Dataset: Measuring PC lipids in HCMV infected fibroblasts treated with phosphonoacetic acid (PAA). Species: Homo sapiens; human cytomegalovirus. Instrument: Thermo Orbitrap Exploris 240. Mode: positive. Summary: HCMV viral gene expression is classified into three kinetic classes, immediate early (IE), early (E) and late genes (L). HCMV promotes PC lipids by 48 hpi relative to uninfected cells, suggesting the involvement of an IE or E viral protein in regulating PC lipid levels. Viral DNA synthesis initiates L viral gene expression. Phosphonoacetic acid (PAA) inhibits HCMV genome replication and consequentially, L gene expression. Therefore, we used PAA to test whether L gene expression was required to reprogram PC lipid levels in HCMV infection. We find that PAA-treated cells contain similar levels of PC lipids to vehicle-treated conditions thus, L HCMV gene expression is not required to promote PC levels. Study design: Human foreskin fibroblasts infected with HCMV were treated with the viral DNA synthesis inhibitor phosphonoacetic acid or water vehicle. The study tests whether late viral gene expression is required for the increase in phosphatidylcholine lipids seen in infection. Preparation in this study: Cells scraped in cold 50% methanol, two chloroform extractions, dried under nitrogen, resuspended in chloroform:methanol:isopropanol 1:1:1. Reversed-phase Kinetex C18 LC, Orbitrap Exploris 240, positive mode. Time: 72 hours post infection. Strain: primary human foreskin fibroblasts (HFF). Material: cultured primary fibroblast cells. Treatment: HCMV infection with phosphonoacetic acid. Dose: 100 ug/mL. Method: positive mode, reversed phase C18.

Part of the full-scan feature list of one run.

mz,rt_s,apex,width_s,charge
800.5948,911,7.1e4,19,-
1186.1481,911,6.4e4,4,-
223.1805,911,6.3e4,10,-
558.4514,912,9.0e4,38,-
431.2377,912,8.7e4,33,-
680.7025,912,8.1e4,7,-
252.2070,912,6.8e4,13,-
251.1641,912,6.6e4,10,-
488.8721,913,9.1e4,61,-
545.4391,913,8.6e4,53,-
467.3823,913,7.9e4,56,-
614.4829,913,7.6e4,52,-
312.3259,913,7.2e4,23,-
570.4574,914,1.1e5,40,-
547.4186,914,6.9e4,8,-
753.5681,915,9.1e4,26,-
864.8527,916,2.9e5,5,1
906.9001,916,1.5e5,5,1
596.6088,916,9.2e4,33,-
369.3516,917,2.2e5,7,-
593.5976,917,1.2e5,54,-
370.3551,917,1.0e5,7,-
1686.9601,917,9.3e4,8,-
680.7030,918,7.3e4,12,-
207.1855,919,6.6e4,30,-
1722.4658,919,1.2e5,5,-
760.5849,919,7.5e4,12,-
467.4934,920,8.0e4,19,-
533.4392,920,7.9e4,10,-
705.4206,920,6.8e4,10,-
531.8644,921,7.1e4,4,-
1191.1193,923,1.1e5,5,1
591.4365,923,1.1e5,67,-
838.8381,923,8.3e4,11,-
1760.9781,924,1.2e5,5,-
512.4154,924,8.9e4,52,-
733.4524,924,6.1e4,5,-
685.4356,926,6.3e4,11,-
589.1904,928,6.9e4,15,-
306.2904,929,7.9e4,30,-
